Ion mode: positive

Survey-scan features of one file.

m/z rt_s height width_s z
77.039 361 3.3e3 1 -
167.549 361 3.6e3 94 -
459.355 361 2.1e4 3 1
604.293 361 2.0e4 4 1
457.400 361 1.6e4 3 1
520.575 361 1.5e4 2 -
628.290 361 1.1e4 3 1
321.623 361 8.8e3 4 2
567.321 361 6.4e3 3 -
621.282 361 5.9e3 3 1
544.580 361 5.9e3 2 -
271.660 361 5.5e3 4 -
327.076 361 4.1e3 4 -
645.280 361 3.8e3 4 1
333.624 362 6.7e3 4 2
271.656 362 6.3e3 3 -
313.634 362 3.4e3 4 2
314.304 362 3.4e3 3 -
283.657 362 4.2e3 3 -
82.015 363 3.8e3 49 -
436.282 363 3.1e3 5 -
282.903 364 4.4e3 3 -
216.951 364 3.3e3 18 -
318.239 364 4.1e3 6 -
289.153 364 3.3e3 4 -
282.907 365 4.8e3 2 -
125.087 366 3.5e3 4 -
272.933 366 9.2e3 23 -
330.336 367 1.0e4 3 1
466.292 367 4.7e3 3 1
386.326 367 1.0e4 3 1
235.169 367 1.0e4 4 -
257.975 367 3.8e3 13 -
508.340 368 1.3e4 3 1
273.646 368 3.2e3 3 -
528.307 368 4.2e3 3 1
217.104 368 4.1e3 5 -
365.138 369 3.6e3 4 1
454.292 369 1.8e4 3 1
313.273 369 1.4e4 3 1
570.353 369 6.4e3 3 1
455.294 369 3.7e3 3 -
246.623 369 3.6e3 4 -
476.270 369 3.3e3 4 -
376.331 370 6.2e3 3 1
282.907 370 4.6e3 3 -
546.354 370 4.3e3 3 1
279.233 370 9.2e3 4 -
580.291 370 1.4e4 3 1
309.623 370 7.7e3 3 2
340.320 370 7.2e3 4 1
286.310 370 6.5e3 3 1
462.297 370 6.3e3 3 1
496.567 370 6.0e3 2 -
597.280 370 5.0e3 3 -
268.301 370 3.3e3 3 -
301.635 371 3.2e3 3 2
478.326 371 4.1e3 3 -
257.979 371 3.6e3 3 -
301.075 371 4.1e3 60 -
125.085 372 3.9e3 25 -
790.555 372 3.8e3 77 -
217.104 372 4.6e3 2 -
426.346 373 6.5e3 3 1
282.903 373 4.7e3 3 -
703.574 373 3.4e3 23 -
760.579 374 6.7e3 7 -
840.564 374 6.8e3 3 1
394.329 374 4.5e3 3 1
359.189 374 3.3e3 2 -
504.307 375 9.6e3 3 1
332.329 375 3.9e3 4 -
603.539 375 3.3e3 2 -
303.231 375 1.2e4 3 -
229.139 375 3.7e3 21 -
801.492 375 4.3e3 3 1
282.903 375 4.4e3 11 -
548.296 375 4.0e3 4 1
757.468 376 1.4e4 3 1
292.655 376 9.1e3 3 2
297.260 376 4.9e3 3 1
375.203 376 5.5e3 4 1
316.231 376 4.6e3 4 1
358.262 377 9.7e3 4 -
151.096 377 9.3e3 3 1
329.209 377 8.7e3 3 1
691.462 377 4.6e3 3 -
555.232 377 3.6e3 2 -
454.509 377 1.7e4 3 -
449.197 377 1.5e4 3 1
336.309 377 1.5e4 3 1
538.244 377 7.6e3 3 1
255.628 377 7.5e3 4 -
490.223 377 5.7e3 4 1
380.336 377 4.7e3 4 1
568.332 377 4.2e3 4 1
729.419 377 4.2e3 3 1
288.600 377 3.3e3 2 -
352.305 377 3.3e3 4 -
282.281 377 3.8e3 3 -
692.484 377 3.2e3 4 1
433.236 377 3.1e3 4 -
664.723 378 9.3e3 2 -
647.436 378 9.2e3 4 -
685.391 378 6.5e3 4 1
513.261 378 5.6e3 3 2
486.300 378 3.1e3 3 2
177.956 378 6.4e3 5 -
987.567 378 3.8e3 3 1
268.656 379 1.8e4 4 -
301.634 379 1.5e4 4 2
524.298 379 8.5e3 3 1
450.361 379 8.4e3 3 1
762.977 379 6.1e3 3 2
665.256 379 4.9e3 4 1
356.527 379 4.7e3 3 3
619.261 379 4.5e3 3 1
277.669 379 4.4e3 3 -
595.258 379 4.3e3 3 1
570.265 379 4.0e3 3 -
258.640 379 3.9e3 4 -
534.788 379 3.4e3 4 1
603.297 379 2.2e4 3 1
526.300 379 1.4e4 3 2
497.972 379 1.3e4 3 -
502.347 379 1.2e4 3 1
507.321 379 1.1e4 3 2
289.177 379 8.3e3 4 2
475.215 379 7.4e3 4 -
586.303 379 7.4e3 3 1
318.118 379 6.5e3 4 -
991.669 379 6.1e3 2 1
618.246 379 6.0e3 3 -
269.643 379 5.8e3 3 -
557.796 379 5.6e3 3 2
565.783 379 4.5e3 3 -
374.188 379 4.1e3 4 2
664.244 379 4.1e3 4 -
258.643 379 3.6e3 2 -
302.632 379 3.2e3 4 -
321.182 379 3.1e3 4 2
620.690 379 1.8e4 3 -
564.314 379 1.4e4 4 1
603.409 379 1.2e4 4 -
280.170 379 1.0e4 3 -
641.364 379 7.9e3 4 1
602.273 379 7.2e3 3 -
318.620 379 7.1e3 4 2
327.123 379 3.1e3 4 -
450.355 380 8.6e3 2 1
366.336 380 4.6e3 3 -
297.147 380 3.6e3 4 2
258.130 380 3.4e3 6 -
184.072 380 9.9e3 3 -
528.316 380 8.0e3 3 2
559.383 380 2.0e4 4 -
604.436 380 5.9e3 3 1
570.353 381 3.9e3 3 1
532.618 381 2.0e4 3 -
322.631 381 3.8e3 3 2
553.311 381 1.1e4 4 1
606.307 381 6.6e3 3 1
473.265 381 5.1e3 3 1
337.272 381 4.9e3 5 1
547.233 381 3.4e3 5 -
516.380 382 9.5e3 3 -
531.267 382 3.2e3 4 -
509.287 382 1.0e4 4 1
488.583 382 1.0e4 3 -
399.250 382 1.0e4 4 -
239.966 382 9.6e3 9 -
437.198 382 4.5e3 11 -
233.190 382 3.2e3 6 -
315.180 382 5.2e3 4 -
449.502 383 4.1e3 3 -
403.356 383 3.2e3 4 -
472.359 383 1.5e4 5 1
465.259 383 7.1e3 4 1
435.308 383 6.7e3 3 2
229.142 383 3.1e3 8 -
332.330 383 2.1e4 3 1
317.208 383 1.9e4 4 1
271.154 383 9.6e3 4 -
405.462 383 9.5e3 2 -
377.209 383 4.4e3 4 1
227.127 383 3.1e3 6 -
428.334 384 1.2e4 5 1
400.701 384 7.7e3 2 -
356.279 384 5.8e3 5 1
408.293 384 1.1e4 3 1
422.323 384 8.8e3 3 -
530.322 384 3.3e3 3 -
184.002 384 9.5e3 41 -
394.330 384 4.8e3 4 1
430.272 385 5.6e3 3 1
303.232 385 4.4e3 4 -
572.371 385 3.2e3 3 -
316.231 386 5.8e3 4 -
268.633 386 5.4e3 4 -
581.254 386 5.2e3 3 1
587.159 386 4.3e3 4 1
564.261 386 4.2e3 3 1
536.228 386 9.0e3 4 1
301.609 386 8.3e3 4 2
278.604 386 7.3e3 4 -
586.238 386 5.5e3 4 -
518.759 386 3.8e3 2 -
648.214 386 3.6e3 4 1
287.608 386 3.6e3 4 -
480.705 387 2.1e4 3 -
499.283 387 1.8e4 2 2
498.229 387 1.3e4 4 -
251.642 387 1.1e4 4 2
459.244 387 1.0e4 4 -
470.384 387 4.3e3 3 -
258.130 387 4.1e3 7 -
480.817 387 4.0e3 2 -
725.554 387 3.2e3 6 -
548.281 387 3.1e3 3 -
308.294 387 8.2e3 3 -
457.205 387 7.8e3 3 1
782.563 387 5.4e3 6 1
512.315 387 3.7e3 3 2
419.251 387 3.4e3 3 -
271.154 387 3.3e3 2 -
239.633 388 1.0e4 4 -
955.541 388 6.2e3 3 1
284.330 388 5.6e3 2 -
435.219 388 4.6e3 4 -
629.315 388 2.1e4 3 1
478.274 388 1.8e4 3 2
497.247 388 6.8e3 3 2
644.263 388 5.3e3 3 -
177.956 388 5.0e3 6 -
331.126 388 4.4e3 5 -
331.621 388 3.8e3 4 2
645.281 388 3.3e3 4 1
322.630 388 1.7e4 4 2
541.329 388 1.7e4 3 2
272.666 388 1.5e4 4 2
522.886 388 1.3e4 2 1
314.642 388 6.9e3 4 2
282.652 388 3.4e3 3 -
552.318 388 3.3e3 5 2
623.296 389 1.3e4 4 1
528.363 389 1.1e4 3 1
289.658 389 1.1e4 5 -
474.227 389 8.1e3 4 -
590.330 389 6.9e3 4 1
612.319 389 4.0e3 4 -
491.310 389 4.0e3 3 2
628.290 389 3.6e3 4 -
364.264 389 3.5e3 3 -
438.674 389 2.0e4 2 -
266.284 389 1.5e4 4 1
457.270 389 9.1e3 2 2
506.277 389 8.7e3 4 1
417.235 389 6.4e3 4 -
247.630 389 4.3e3 3 -
913.530 389 3.5e3 3 1
451.210 389 3.3e3 4 -
456.218 389 1.2e4 4 -
525.301 389 8.6e3 4 -
566.313 389 6.5e3 4 1
539.238 389 6.3e3 4 -
420.285 389 5.3e3 4 -
247.633 389 4.4e3 4 -
389.266 389 3.9e3 3 -
482.586 389 3.5e3 2 -
448.339 390 1.4e4 3 -
372.346 390 4.0e3 4 -
562.242 390 5.3e3 8 -
530.322 390 1.5e4 3 1
284.297 391 1.8e4 3 -
321.213 391 1.7e4 2 -
198.941 391 1.3e4 1 -
188.920 391 1.3e4 1 -
101.950 391 9.3e3 1 -
151.035 391 6.6e3 21 -
594.354 391 5.9e3 3 1
621.293 391 4.0e3 6 1
305.661 392 7.4e3 3 2
637.265 392 5.2e3 5 1
363.320 392 4.4e3 4 -
510.354 393 9.2e3 5 1
300.992 393 8.1e3 5 1
301.140 393 8.4e3 5 -
281.154 393 5.6e3 4 -
399.177 393 7.2e3 4 1
574.310 393 4.9e3 5 1
125.087 393 3.8e3 6 -
355.067 393 3.4e3 3 -
255.945 394 1.2e4 9 -
371.100 394 4.0e3 3 1
273.914 394 3.2e3 7 -
412.092 394 8.2e3 3 -
169.045 394 3.6e3 32 -
239.966 395 8.5e3 19 -
229.142 395 3.5e3 3 -
342.334 396 7.9e3 3 1
273.917 396 3.3e3 2 -
452.373 396 1.3e4 3 1
824.532 397 3.2e3 4 1
326.377 397 7.0e3 3 1
482.235 397 4.5e3 3 -
251.636 397 1.9e4 2 2
502.261 397 1.7e4 4 1
459.218 397 1.6e4 4 1
464.531 397 1.2e4 3 -
506.325 397 9.8e3 3 1
243.644 398 3.4e3 2 2
273.663 398 1.4e4 4 2
592.327 398 3.2e3 4 1
270.609 398 3.1e3 3 -
273.667 398 1.5e4 3 2
293.663 398 7.8e3 3 2
530.359 398 6.9e3 3 1
255.945 399 1.2e4 2 -
780.510 399 6.4e3 4 1
570.353 399 4.5e3 3 1
218.151 399 3.2e3 17 -
414.357 399 1.1e4 3 1
440.411 399 4.3e3 3 1
468.308 399 1.8e4 3 1
359.367 399 5.4e3 3 1
736.483 400 8.0e3 4 1
297.240 400 4.4e3 6 -
341.265 400 4.0e3 8 -
234.040 401 3.8e3 63 -
274.656 401 5.3e3 4 2
309.277 401 3.4e3 3 -
722.503 402 4.1e3 5 -
692.456 402 7.3e3 4 1
394.351 402 4.0e3 4 1
349.294 403 2.1e4 3 -
311.277 403 5.1e3 3 -
374.303 403 3.2e3 4 -
350.325 403 1.9e4 4 1
343.223 403 9.3e3 4 1
267.250 403 3.9e3 4 -
345.192 403 3.1e3 3 -
151.096 403 9.3e3 3 -
389.219 403 3.9e3 4 1
678.477 404 5.3e3 5 1
228.233 404 1.1e4 2 -
648.431 404 7.2e3 4 1
452.313 404 1.9e4 4 1
609.343 404 3.4e3 5 1
282.903 404 4.2e3 12 -
634.450 405 7.1e3 5 1
229.139 405 4.0e3 17 -
282.907 406 4.0e3 2 -
590.424 406 8.1e3 5 1
604.404 406 5.6e3 4 1
546.400 407 7.7e3 5 1
282.903 407 4.1e3 9 -
677.336 408 4.8e3 3 1
534.390 408 3.8e3 6 1
490.330 408 9.8e3 3 1
313.272 408 5.6e3 6 1
536.370 408 5.5e3 4 -
560.381 408 4.7e3 5 1
523.233 408 4.1e3 7 -
261.130 408 3.6e3 9 -
502.373 409 5.4e3 6 1
463.301 409 4.5e3 6 -
709.493 410 3.9e3 9 -
419.274 410 6.2e3 5 -
273.914 410 4.4e3 14 -
458.345 410 3.1e3 6 -
375.249 410 6.8e3 6 -
516.355 411 4.2e3 3 1
452.312 411 2.2e4 3 1
82.014 411 3.3e3 2 -
360.361 412 9.1e3 3 -
450.353 413 1.3e4 3 1
504.305 413 7.5e3 3 1
520.272 413 3.8e3 3 -
260.638 413 5.2e3 4 -
330.244 414 3.3e3 5 -
104.106 415 1.3e4 4 1
281.662 415 8.6e3 4 -
546.353 415 8.3e3 4 1
608.326 415 3.4e3 3 1
376.318 415 1.3e4 6 1
450.292 415 4.8e3 2 1
261.130 415 4.5e3 8 -
255.942 415 8.9e3 8 -
229.142 416 3.8e3 3 -
217.104 416 6.3e3 21 -
239.966 416 7.4e3 7 -
126.992 417 3.4e3 2 -
312.363 418 4.9e3 3 1
478.327 418 4.0e3 7 -
297.240 418 5.0e3 5 1
309.203 418 1.0e4 3 -
115.963 418 5.7e3 142 -
437.192 418 3.9e3 34 1
125.085 419 5.7e3 31 -
400.378 419 4.6e3 3 1
